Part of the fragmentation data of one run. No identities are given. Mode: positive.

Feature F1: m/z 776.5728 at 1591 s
n;peak_mz;Int.
1;133.089;2
2;301.271;3
3;310.187;2
4;353.214;3
5;366.029;2
6;375.246;2
7;403.236;2
8;416.243;2
9;679.480;3
10;759.543;27
11;760.549;15
12;761.541;5
13;763.510;2
14;776.570;100

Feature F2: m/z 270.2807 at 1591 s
n;peak_mz;Int.
1;95.078;3
2;102.093;8
3;105.095;5
4;136.075;5
5;143.931;1
6;158.145;5
7;239.939;2
8;268.728;1
9;270.277;100

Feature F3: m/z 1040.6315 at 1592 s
n;peak_mz;Int.
1;103.055;3
2;105.066;48
3;106.073;7
4;133.096;5
5;328.191;2
6;329.184;21
7;357.138;3
8;629.299;4
9;630.360;3
10;631.412;5
11;1023.579;6
12;1024.647;3
13;1025.617;3
14;1040.627;100

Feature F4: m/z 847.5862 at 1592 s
n;peak_mz;Int.
1;299.259;57
2;355.061;60
3;356.072;64
4;371.113;45
5;375.235;39
6;415.283;39
7;418.154;39
8;423.299;55
9;435.294;58
10;436.290;100
11;476.303;42
12;477.333;63
13;503.117;43
14;523.366;37

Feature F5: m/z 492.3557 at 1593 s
n;peak_mz;Int.
1;95.078;45
2;130.041;100
3;276.203;52
4;277.118;46
5;279.240;70
6;283.174;70
7;290.233;48
8;293.250;73
9;357.139;70
10;446.423;41
11;457.336;44
12;459.341;47
13;488.666;58
14;490.318;77

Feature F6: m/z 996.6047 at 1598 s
n;peak_mz;Int.
1;103.058;6
2;105.068;76
3;106.068;11
4;133.078;7
5;327.175;11
6;329.190;17
7;373.217;8
8;397.240;8
9;477.278;7
10;558.356;6
11;979.566;11
12;980.599;9
13;981.610;6
14;996.601;100

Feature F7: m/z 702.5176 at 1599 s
n;peak_mz;Int.
1;103.035;10
2;295.222;11
3;307.271;12
4;315.300;11
5;316.293;13
6;342.263;10
7;425.344;10
8;563.497;19
9;564.510;13
10;565.521;100
11;685.500;71
12;686.512;40
13;699.399;52
14;700.410;33

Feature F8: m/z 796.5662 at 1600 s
n;peak_mz;Int.
1;353.242;39
2;354.250;13
3;355.254;13
4;371.256;100
5;372.267;26
6;373.275;19
7;389.261;15
8;761.529;11
9;762.542;14
10;779.555;20
11;780.544;22
12;781.555;49
13;782.565;17
14;796.563;16

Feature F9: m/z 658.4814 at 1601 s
n;peak_mz;Int.
1;103.032;35
2;107.091;15
3;111.077;15
4;115.088;14
5;299.214;15
6;357.274;10
7;369.236;12
8;445.378;17
9;446.355;10
10;459.275;29
11;603.388;11
12;641.474;100
13;642.463;30
14;656.494;20

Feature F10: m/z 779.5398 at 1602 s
n;peak_mz;Int.
1;135.076;12
2;147.077;13
3;262.190;23
4;291.220;13
5;335.242;13
6;353.242;19
7;355.269;29
8;371.254;100
9;372.273;26
10;373.278;16
11;389.262;21
12;623.353;12
13;763.517;83
14;764.519;25

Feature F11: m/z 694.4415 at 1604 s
n;peak_mz;Int.
1;97.025;8
2;265.251;20
3;283.261;9
4;373.274;11
5;391.282;22
6;409.293;35
7;410.301;9
8;479.338;41
9;480.339;17
10;497.345;100
11;498.347;43
12;675.470;24
13;676.468;12
14;692.493;57

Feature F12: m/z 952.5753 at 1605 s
n;peak_mz;Int.
1;105.071;100
2;106.072;32
3;288.076;12
4;327.181;18
5;329.179;38
6;357.133;18
7;478.260;18
8;520.180;14
9;526.242;12
10;699.386;23
11;879.809;14
12;936.547;32
13;937.577;40
14;952.565;22

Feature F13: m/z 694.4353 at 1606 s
n;peak_mz;Int.
1;97.025;11
2;109.100;7
3;265.251;26
4;266.253;6
5;373.272;10
6;391.283;18
7;392.289;6
8;409.294;30
9;410.299;8
10;479.335;35
11;480.339;17
12;497.344;100
13;498.349;36
14;692.491;21

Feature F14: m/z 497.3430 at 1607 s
n;peak_mz;Int.
1;95.080;20
2;97.025;65
3;107.070;21
4;109.039;27
5;109.093;24
6;121.094;26
7;127.058;20
8;130.036;29
9;135.112;18
10;265.250;100
11;373.261;20
12;391.284;20
13;409.290;27
14;495.303;29

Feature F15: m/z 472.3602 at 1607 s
n;peak_mz;Int.
1;107.046;6
2;115.056;6
3;118.064;6
4;121.061;15
5;133.084;7
6;291.230;26
7;292.234;6
8;299.255;23
9;305.247;9
10;315.177;100
11;316.185;13
12;329.199;6
13;455.328;34
14;456.334;7

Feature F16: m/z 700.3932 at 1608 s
n;peak_mz;Int.
1;343.262;3
2;415.232;3
3;419.129;3
4;423.310;3
5;459.281;4
6;498.356;4
7;503.322;4
8;537.344;4
9;684.492;4
10;685.508;18
11;686.503;11
12;697.464;4
13;698.437;9
14;700.396;100

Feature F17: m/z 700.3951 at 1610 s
n;peak_mz;Int.
1;97.030;5
2;130.038;5
3;277.222;4
4;357.276;4
5;371.220;4
6;423.291;5
7;497.352;4
8;503.303;11
9;504.315;4
10;685.503;36
11;686.505;14
12;697.494;4
13;698.453;16
14;700.399;100

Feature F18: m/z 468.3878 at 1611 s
n;peak_mz;Int.
1;283.174;100
2;284.187;10
3;291.230;5
4;299.261;12
5;375.371;4
6;451.351;5
7;452.206;4

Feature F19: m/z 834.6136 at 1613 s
n;peak_mz;Int.
1;133.082;11
2;301.906;8
3;315.042;7
4;421.136;8
5;432.413;7
6;483.307;9
7;537.344;9
8;586.355;8
9;699.384;72
10;700.396;14
11;701.412;13
12;817.573;18
13;818.588;19
14;834.617;100

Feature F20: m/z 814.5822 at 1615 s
n;peak_mz;Int.
1;337.250;8
2;353.249;7
3;355.262;100
4;356.266;42
5;371.256;11
6;761.538;7
7;762.540;12
8;763.545;9
9;779.547;11
10;780.546;17
11;781.554;12
12;798.558;8
13;799.567;9
14;814.582;25

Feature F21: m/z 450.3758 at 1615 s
n;peak_mz;Int.
1;95.071;18
2;104.035;21
3;107.083;37
4;117.134;21
5;145.125;100
6;279.233;31
7;281.181;19
8;283.140;23
9;284.233;21
10;299.257;29
11;353.815;21
12;431.272;21
13;448.410;33
14;450.378;29

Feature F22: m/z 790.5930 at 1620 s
n;peak_mz;Int.
1;95.084;8
2;337.253;19
3;355.258;27
4;356.272;16
5;373.266;14
6;374.279;7
7;389.265;30
8;445.326;33
9;446.333;16
10;463.341;52
11;464.351;12
12;773.546;26
13;774.558;17
14;790.594;100

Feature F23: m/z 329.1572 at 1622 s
n;peak_mz;Int.
1;95.084;93
2;109.100;100
3;119.081;64
4;123.110;61
5;129.012;68
6;138.996;52
7;157.042;49
8;258.793;68
9;277.275;43
10;293.043;35
11;293.237;84
12;296.170;51
13;306.037;31
14;327.220;75

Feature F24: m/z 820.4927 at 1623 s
n;peak_mz;Int.
1;105.070;100
2;106.072;14
3;329.164;13
4;361.238;11
5;403.226;57
6;421.249;12
7;423.304;20
8;425.214;11
9;596.325;10
10;687.387;13
11;699.405;30
12;700.397;25
13;803.466;40
14;804.473;50

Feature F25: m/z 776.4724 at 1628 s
n;peak_mz;Int.
1;105.069;88
2;106.071;5
3;133.080;5
4;477.277;6
5;478.299;4
6;551.320;16
7;655.386;58
8;656.386;26
9;657.375;11
10;741.469;5
11;759.448;33
12;760.434;27
13;761.469;9
14;776.469;100

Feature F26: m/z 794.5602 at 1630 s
n;peak_mz;Int.
1;121.069;12
2;291.228;6
3;292.223;7
4;317.236;6
5;353.227;7
6;355.268;6
7;371.254;13
8;425.211;8
9;701.489;10
10;777.527;16
11;778.540;6
12;779.558;11
13;780.528;6
14;794.562;100

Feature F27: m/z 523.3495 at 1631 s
n;peak_mz;Int.
1;105.067;6
2;134.062;16
3;270.067;9
4;288.089;6
5;299.295;7
6;327.197;38
7;337.253;37
8;338.272;5
9;355.264;95
10;356.264;27
11;373.274;51
12;374.276;16
13;509.397;24
14;521.355;100

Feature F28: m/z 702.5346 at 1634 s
n;peak_mz;Int.
1;133.089;2
2;309.195;2
3;315.282;4
4;423.301;2
5;503.307;6
6;504.311;3
7;565.514;15
8;685.505;29
9;686.510;14
10;687.502;4
11;689.468;2
12;699.401;2
13;700.399;4
14;702.534;100

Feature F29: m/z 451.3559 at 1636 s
n;peak_mz;Int.
1;91.051;65
2;95.082;25
3;97.059;20
4;103.019;21
5;105.068;27
6;109.100;65
7;119.082;36
8;125.090;20
9;279.236;35
10;297.235;24
11;299.260;40
12;319.187;19
13;417.285;18
14;449.278;100

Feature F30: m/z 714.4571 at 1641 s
n;peak_mz;Int.
1;95.082;6
2;111.118;5
3;325.116;4
4;355.320;43
5;356.333;13
6;373.329;100
7;374.330;29
8;375.328;4
9;712.509;16

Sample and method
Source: Bacteria (unidentified marine isolate)
Acquired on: micrOTOF-Q II
Study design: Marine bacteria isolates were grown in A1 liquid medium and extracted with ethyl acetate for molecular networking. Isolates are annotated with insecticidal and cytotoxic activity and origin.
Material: bacterial culture extract
Extract: ethyl acetate
Method: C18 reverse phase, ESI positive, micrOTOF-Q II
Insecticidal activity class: C
Medium: A1 liquid medium
Title: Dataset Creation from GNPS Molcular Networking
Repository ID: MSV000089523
